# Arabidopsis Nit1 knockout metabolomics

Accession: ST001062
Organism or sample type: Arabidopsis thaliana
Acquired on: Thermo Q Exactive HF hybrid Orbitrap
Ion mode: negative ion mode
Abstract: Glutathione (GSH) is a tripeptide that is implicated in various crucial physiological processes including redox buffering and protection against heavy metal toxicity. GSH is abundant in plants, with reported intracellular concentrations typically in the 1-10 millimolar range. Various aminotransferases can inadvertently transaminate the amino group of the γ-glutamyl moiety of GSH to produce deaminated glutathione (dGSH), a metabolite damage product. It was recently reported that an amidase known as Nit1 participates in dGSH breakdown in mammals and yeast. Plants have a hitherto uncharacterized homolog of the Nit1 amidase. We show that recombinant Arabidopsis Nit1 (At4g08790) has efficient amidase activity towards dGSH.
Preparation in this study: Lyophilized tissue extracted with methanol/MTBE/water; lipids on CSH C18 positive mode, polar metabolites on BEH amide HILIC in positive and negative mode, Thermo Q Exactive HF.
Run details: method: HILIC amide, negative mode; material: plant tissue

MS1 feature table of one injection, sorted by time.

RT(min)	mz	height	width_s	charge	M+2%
9.22	129.0183	5.1e5	5	-	-
9.22	271.0495	4.6e5	9	-	-
9.22	91.0024	2.0e6	39	1	-
9.22	172.0607	8.8e5	3	1	-
9.22	233.0777	4.4e5	2	-	-
9.22	387.0572	4.3e5	3	1	-
9.22	358.0556	3.2e5	3	-	-
9.22	315.0965	2.2e5	6	-	-
9.23	112.9844	4.5e5	3	-	-
9.25	133.0326	1.4e6	3	-	-
9.25	133.0072	3.4e5	8	-	-
9.25	245.0543	9.6e5	8	1	-
9.25	473.1516	4.4e5	2	1	-
9.25	260.0889	2.5e5	2	-	-
9.28	88.9868	2.2e5	17	-	-
9.29	128.0342	2.7e6	41	-	-
9.29	168.0423	2.1e6	16	-	-
9.29	134.0165	2.1e6	16	-	-
9.29	146.9649	8.8e5	7	-	-
9.29	101.0232	7.6e5	2	-	-
9.29	89.0231	5.4e5	7	-	-
9.29	133.0187	3.8e5	9	-	-
9.30	217.0574	2.5e5	4	-	-
9.31	112.9844	5.1e5	4	-	-
9.32	133.0422	2.9e5	4	-	-
9.32	229.0673	2.7e5	17	-	-
9.32	217.9915	2.7e5	8	-	-
9.32	78.9577	2.7e5	21	-	-
9.32	159.9643	2.1e5	8	-	-
9.33	96.9684	1.5e6	6	-	-
9.33	219.0619	6.4e5	3	-	-
9.33	318.0766	4.6e5	2	-	-
9.33	229.0116	2.0e5	5	-	-
9.33	168.0769	2.8e5	4	1	-
9.33	191.0667	2.3e5	2	-	-
9.36	439.0861	2.4e6	2	1	5
9.36	474.1466	2.1e6	3	1	4
9.36	207.0142	1.2e6	5	-	-
9.36	96.9685	1.0e6	3	-	-
9.36	377.0857	8.7e5	2	1	24
9.36	305.0450	8.0e5	4	-	-
9.36	475.1306	7.8e5	2	1	-
9.36	537.1677	6.4e5	3	1	-
9.36	300.0490	5.0e5	4	-	-
9.36	507.1568	4.6e5	3	1	-
9.36	496.1788	4.2e5	2	1	-
9.36	570.1809	3.5e5	2	1	-
9.36	455.1021	3.2e5	2	-	-
9.36	431.1043	2.7e5	3	1	-
9.36	251.0408	2.6e5	4	-	-
9.36	587.1715	2.6e5	3	1	-
9.36	579.1783	2.5e5	2	1	-
9.36	477.1656	2.1e5	2	-	-
9.37	293.0448	3.9e5	2	1	-
9.37	275.0886	2.2e5	2	-	-
9.38	112.9844	5.7e5	8	-	-
9.39	133.0075	3.3e5	14	-	-
9.39	132.9859	3.3e5	3	-	-
9.40	241.0917	2.7e5	3	-	-
9.40	131.0815	1.6e6	3	1	-
9.40	347.2162	2.9e5	2	-	-
9.40	174.1006	2.9e5	2	-	-
9.40	584.3241	2.4e5	2	-	-
9.40	356.1706	2.4e5	3	-	-
9.41	96.9684	1.1e6	4	-	-
9.41	236.0998	6.1e5	3	1	18
9.43	101.0232	7.1e5	9	-	-
9.43	89.0231	4.1e5	7	-	-
9.44	133.0083	3.0e5	10	-	-
9.44	133.0410	2.7e5	4	-	-
9.45	566.1581	2.5e6	2	1	6
9.45	549.1679	2.3e6	2	1	4
9.45	305.0450	5.9e5	12	-	-
9.45	207.0506	5.6e5	12	-	-
9.45	601.1395	3.2e5	2	1	-
9.45	636.2007	2.5e5	2	-	-
9.45	503.1624	2.3e5	2	1	-
9.47	112.9845	5.4e5	6	-	-
9.48	171.0403	2.1e5	4	-	-
9.48	146.9649	2.6e6	3	-	-
9.48	145.0972	1.9e6	2	1	-
9.50	241.0118	1.0e6	3	1	-
9.51	259.0225	3.5e6	3	1	2
9.51	96.9684	9.0e5	9	-	-
9.51	207.0142	8.0e5	9	-	-
9.51	334.1259	3.1e5	2	1	-
9.51	344.0002	2.3e5	4	-	-
9.52	273.0383	7.6e5	2	-	-
9.52	71.0125	2.8e5	3	-	-
9.52	321.0464	2.7e5	3	-	-
9.53	112.9844	6.3e5	4	-	-
9.53	131.0815	3.7e5	2	-	-
9.53	132.9857	2.3e5	5	-	-
9.55	201.0875	2.3e5	3	-	-
9.57	71.0125	2.6e5	14	-	-
9.59	566.1580	3.0e5	3	1	-
9.60	112.9844	6.3e5	5	1	2
9.60	89.0231	3.3e5	3	-	-
9.60	280.0286	2.2e5	15	-	-
9.60	217.9915	7.7e5	16	-	-
9.60	133.0415	2.5e5	12	-	-
9.60	394.1468	2.1e5	2	-	-
9.60	250.0180	2.1e5	16	-	-
9.61	433.1221	2.5e5	3	1	-
9.62	258.0385	1.6e6	3	1	-
9.62	135.0479	2.6e5	7	-	-
9.64	342.0878	1.1e6	3	1	4
9.65	404.1048	2.2e6	2	1	4
9.65	387.1147	8.5e5	2	1	4
9.65	341.1090	2.7e5	3	1	-
9.66	112.9844	6.7e5	9	-	-
9.66	254.0154	4.7e5	18	-	-
9.66	175.0240	4.4e5	17	-	-
9.66	536.1474	4.2e5	2	1	-
9.67	276.9884	1.1e6	3	1	1
9.67	260.0889	4.9e5	2	1	-
9.69	132.0292	1.8e6	2	-	-
9.69	419.1068	3.7e5	3	1	9
9.69	566.1580	2.5e5	3	1	-
9.69	259.0225	1.1e6	7	1	3
9.69	245.8947	2.6e5	7	-	-
9.70	243.8993	6.5e5	7	-	-
9.70	289.0332	5.9e5	5	1	-
9.71	96.9684	5.6e5	4	-	-
9.73	96.9684	5.5e5	5	-	-
9.73	133.0166	4.0e5	2	-	-
9.73	174.9553	2.9e5	23	-	-
9.73	96.9589	2.6e5	10	-	-
9.74	89.0231	3.2e5	2	-	-
9.74	248.9218	2.8e5	17	-	-
9.75	191.0191	3.3e6	23	1	-
9.75	422.0879	2.0e6	2	1	3
9.75	225.0038	3.6e5	9	1	-
9.75	302.1359	2.7e5	9	1	-
9.75	444.0696	2.1e5	2	1	-
9.77	418.0843	1.1e6	3	1	4
9.77	500.1020	2.8e6	2	1	8
9.77	325.0778	7.3e5	3	1	-
9.77	275.1250	2.1e5	2	-	-
9.79	100.9324	3.5e5	4	-	-
9.79	418.0432	2.1e5	2	-	-
9.81	273.0374	7.2e5	2	-	-
9.81	130.9850	2.8e5	2	-	-
9.81	160.9370	2.4e5	3	-	-
9.81	730.8807	5.9e5	3	1	56
9.81	729.8826	4.5e5	5	-	-
9.81	72.9950	3.9e5	3	-	-
9.82	616.8996	1.1e6	5	-	-
9.82	68.7388	6.7e5	7	-	-
9.82	148.9487	4.7e5	11	-	-
9.82	161.0128	3.2e5	3	-	-
9.82	273.8794	3.2e5	4	-	-
9.83	70.9974	2.0e6	4	-	-
9.83	390.9336	1.6e6	6	1	-
9.83	259.0225	1.4e6	3	-	-
9.83	472.9249	9.1e5	4	-	-
9.83	615.9020	8.9e5	5	-	-
9.83	326.9974	4.5e5	2	-	-
9.83	68.7399	4.0e5	6	-	-
9.83	158.4288	3.9e5	3	-	-
9.83	96.7346	3.6e5	4	-	-
9.83	588.9048	3.6e5	3	-	-
9.83	159.5293	3.4e5	3	-	-
9.84	68.2394	2.4e6	7	-	-
9.84	401.0343	1.4e6	2	-	-
9.84	68.2405	1.3e6	7	-	-
9.84	515.0148	1.1e6	2	-	-
9.84	447.0397	7.0e5	2	-	-
9.84	162.9794	7.0e5	6	-	-
9.84	474.9229	6.1e5	4	-	-
9.84	131.9777	6.0e5	12	-	-
9.84	68.4896	5.9e5	7	-	-
9.84	473.9261	5.8e5	4	-	-
9.84	147.9729	5.8e5	9	-	-
9.84	618.8979	3.9e5	3	-	-
9.84	160.0154	3.2e5	3	-	-
9.84	228.9687	3.2e5	3	-	-
9.84	150.9459	2.5e5	4	-	-
9.84	156.5584	2.5e5	5	-	-
9.84	614.9007	1.3e6	6	-	-
9.84	358.9446	5.8e5	4	1	30
9.84	160.9672	3.7e5	5	-	-
9.84	156.5561	3.6e5	3	-	-
9.84	267.5313	3.2e5	4	-	-
9.85	86.9925	1.5e6	9	-	-
9.85	102.9875	1.1e6	7	-	-
9.85	586.9058	3.1e5	4	-	-
9.86	131.9833	2.8e6	9	-	-
9.86	177.9654	2.6e6	12	-	-
9.86	158.9415	2.0e6	5	-	-
9.86	261.9541	7.8e5	5	-	-
9.86	617.9005	5.1e5	4	-	-
9.86	116.9917	4.6e5	7	-	-
9.86	475.9236	3.2e5	4	-	-
9.86	161.4545	2.9e5	6	-	-
9.86	274.8744	2.7e5	7	-	-
9.86	71.9983	2.7e5	7	-	-
9.86	278.5533	2.3e5	6	-	-
9.86	114.9652	2.0e5	8	-	-
9.86	70.9974	1.9e6	3	-	-
